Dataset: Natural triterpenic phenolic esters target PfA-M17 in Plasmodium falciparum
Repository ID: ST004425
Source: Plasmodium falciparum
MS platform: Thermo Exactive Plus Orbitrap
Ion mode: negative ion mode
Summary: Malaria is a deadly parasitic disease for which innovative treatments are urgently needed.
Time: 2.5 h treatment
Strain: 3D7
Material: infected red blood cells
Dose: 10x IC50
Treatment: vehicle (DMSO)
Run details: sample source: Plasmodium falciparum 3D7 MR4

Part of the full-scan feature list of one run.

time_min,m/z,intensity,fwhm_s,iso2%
3.01,146.029,6.2e5,14,-
3.01,146.025,5.2e5,5,-
3.02,146.028,1.1e6,8,-
3.02,119.035,8.2e5,12,-
3.02,146.039,6.2e5,3,-
3.07,116.929,3.3e6,3,-
3.09,244.023,8.7e5,19,-
3.09,331.055,6.0e5,25,-
3.10,174.957,6.7e5,21,-
3.12,116.929,3.9e6,7,-
3.13,87.045,4.8e6,10,-
3.17,174.957,5.9e5,11,-
3.18,102.056,7.7e5,8,-
3.18,337.063,5.3e5,16,-
3.20,141.017,2.4e6,9,-
3.22,116.929,3.2e6,7,-
3.22,168.028,9.1e5,17,-
3.24,228.049,2.2e6,19,-
3.25,160.935,8.8e5,51,-
3.28,141.017,3.0e6,4,-
3.29,217.003,1.1e6,8,-
3.29,155.002,5.3e5,10,-
3.29,119.035,4.8e5,5,-
3.30,147.049,2.2e6,2,-
3.32,141.017,3.6e6,2,-
3.32,116.929,3.1e6,2,-
3.32,130.087,1.5e6,5,-
3.33,373.209,2.1e6,7,2
3.33,147.049,1.9e6,7,-
3.34,116.929,3.3e6,5,-
3.35,141.017,3.8e6,6,-
3.36,412.220,5.4e5,7,-
3.36,174.957,5.3e5,22,-
3.37,96.970,5.7e5,16,-
3.39,141.017,4.0e6,2,-
3.44,116.929,3.1e6,4,-
3.44,156.991,6.2e5,26,-
3.44,276.084,5.5e5,12,-
3.45,141.017,4.1e6,5,-
3.45,234.976,5.1e5,23,-
3.48,158.939,8.9e5,37,-
3.48,223.020,6.5e5,20,-
3.48,96.970,6.1e5,17,-
3.48,201.026,5.3e5,25,-
3.49,141.017,4.1e6,7,1
3.49,217.003,1.7e6,19,-
3.49,155.002,6.8e5,20,-
3.50,132.030,1.4e6,2,-
3.51,119.035,6.1e5,18,-
3.52,116.929,3.3e6,6,-
3.53,232.975,4.9e5,25,-
3.53,418.833,4.9e5,27,-
3.57,250.093,7.7e5,13,-
3.58,137.041,1.1e6,3,-
3.58,141.092,7.1e5,36,-
3.60,237.088,1.5e6,6,-
3.61,116.929,3.2e6,3,-
3.62,214.033,1.8e6,13,-
3.66,88.040,2.5e6,5,-
3.69,132.028,1.3e6,5,-
3.69,226.145,6.5e5,10,-
3.69,119.035,5.4e5,9,-
3.72,174.957,4.9e5,6,-
3.74,134.035,1.4e6,2,-
3.75,132.028,3.7e6,4,-
3.75,231.955,1.3e6,8,-
3.75,114.020,7.6e5,8,-
3.76,132.041,5.3e5,8,-
3.77,87.045,3.6e6,5,-
3.78,115.004,2.7e6,3,-
3.78,119.035,5.1e5,3,-
3.79,88.040,4.0e6,2,1
3.79,171.041,9.9e5,3,-
3.81,115.004,2.5e6,2,-
3.81,114.020,9.5e5,3,-
3.81,133.027,5.3e5,20,-
3.82,88.040,4.2e6,2,-
3.82,174.957,5.1e5,8,-
3.83,87.045,4.0e6,2,-
3.83,231.955,1.5e6,6,-
3.83,143.976,5.6e5,20,-
3.83,119.017,4.8e5,9,-
3.84,116.929,2.6e6,5,-
3.84,292.060,7.0e5,21,-
3.84,119.035,5.2e5,8,-
3.85,115.004,2.5e6,3,-
3.85,265.068,2.5e6,11,-
3.85,171.041,1.8e6,3,-
3.85,322.089,8.3e5,5,-
3.86,131.989,5.3e5,4,-
3.87,114.020,9.2e5,3,-
3.87,132.019,7.2e5,8,-
3.88,214.033,1.1e6,6,-
3.88,288.053,5.7e5,21,-
3.89,231.955,1.3e6,8,-
3.91,88.040,4.2e6,8,-
3.91,171.041,2.9e6,4,-
3.92,116.929,2.7e6,3,-
3.93,141.092,6.4e5,15,-
3.94,187.109,1.3e6,8,-
3.96,322.089,1.1e6,12,-
3.98,116.929,2.6e6,5,-
4.01,214.033,1.7e6,17,-
4.03,141.017,2.2e6,11,-
4.03,132.028,6.0e5,2,-
4.05,133.033,2.7e6,7,-
4.06,189.052,4.2e6,17,-
4.07,141.017,2.8e6,5,-
4.07,146.046,1.2e6,17,-
4.07,211.034,5.6e5,14,-
4.08,87.045,4.4e6,4,-
4.08,116.929,2.8e6,8,-
4.09,141.017,2.7e6,2,-
4.11,116.929,2.5e6,4,-
4.12,119.035,4.9e5,11,-
4.14,87.045,4.8e6,5,-
4.14,116.929,2.7e6,4,-
4.17,116.929,2.7e6,7,-
4.20,87.045,4.8e6,2,-
4.20,141.017,3.4e6,6,-
4.21,228.063,9.1e5,20,-
4.22,341.147,1.5e6,7,1
4.23,246.073,3.2e6,21,-
4.27,141.092,7.0e5,12,-
4.28,141.017,3.5e6,4,-
4.29,217.003,1.8e6,18,-
4.30,219.078,6.3e5,8,-
4.36,146.046,8.9e5,27,-
4.37,132.030,3.6e6,12,-
4.37,116.929,2.7e6,4,-
4.37,234.976,5.5e5,22,-
4.43,203.067,1.5e6,17,-
4.44,116.929,2.8e6,11,-
4.48,141.017,3.8e6,4,-
4.48,547.122,2.7e6,15,3
4.49,360.116,6.7e5,24,-
4.49,487.101,5.4e5,13,-
4.54,141.017,3.8e6,6,-
4.60,87.045,4.8e6,2,-
4.65,141.017,3.9e6,7,-
4.75,141.017,3.6e6,2,-
4.75,96.970,6.3e5,50,-
4.78,233.078,1.3e6,22,-
4.83,146.046,5.4e5,4,-
4.84,141.017,3.2e6,4,-
4.85,141.092,8.7e5,32,-
4.89,146.046,5.0e5,7,-
4.90,116.929,3.2e6,7,-
4.92,231.099,1.5e6,19,-
4.96,119.035,7.6e5,52,-
4.97,96.970,6.1e5,8,-
4.99,141.092,8.9e5,9,-
5.03,141.017,3.9e6,19,-
5.03,141.092,8.9e5,18,-
5.04,467.035,1.6e6,22,2
5.05,146.046,5.0e5,41,-
5.09,141.017,3.8e6,5,-
5.11,290.100,1.6e6,16,-
5.29,333.059,1.8e6,23,-
5.30,179.056,2.9e6,17,-
5.30,384.099,7.3e5,10,5
5.35,116.929,2.5e6,7,-
5.36,272.089,2.2e6,20,1
5.39,116.929,2.4e6,5,-
5.49,116.929,2.4e6,8,-
5.50,258.038,4.6e6,23,2
5.50,425.081,8.5e5,18,-
5.51,323.015,5.3e5,24,-
5.58,277.054,1.3e6,19,-
5.62,135.030,1.9e6,4,-
5.62,274.105,5.1e5,18,-
5.69,475.126,6.5e5,12,5
5.70,135.030,4.0e6,3,1
5.72,135.030,4.0e6,7,-
5.74,105.019,5.7e5,8,-
5.78,116.929,2.5e6,4,-
5.79,141.017,4.0e6,6,-
5.79,217.003,2.5e6,93,-
5.79,176.056,1.1e6,7,-
5.79,272.054,8.8e5,20,-
5.80,116.929,2.4e6,2,-
5.83,438.236,7.4e5,29,-
5.85,116.929,2.4e6,7,-
5.85,269.076,5.2e5,6,-
5.92,267.072,1.8e6,15,-
5.95,234.976,7.8e5,76,-
5.97,141.017,3.7e6,2,-
5.99,217.003,2.6e6,23,-
5.99,249.978,1.3e6,133,-
5.99,418.833,8.4e5,72,-
5.99,232.975,7.5e5,128,-
5.99,223.020,7.5e5,67,-
6.00,201.026,7.0e5,77,16
6.02,141.017,4.4e6,4,-
6.02,141.092,7.4e5,50,-
6.03,155.002,7.8e5,136,-
6.07,87.045,4.1e6,3,-
6.08,141.017,3.7e6,16,-
6.14,223.020,5.1e5,5,-
6.19,87.045,4.4e6,2,-
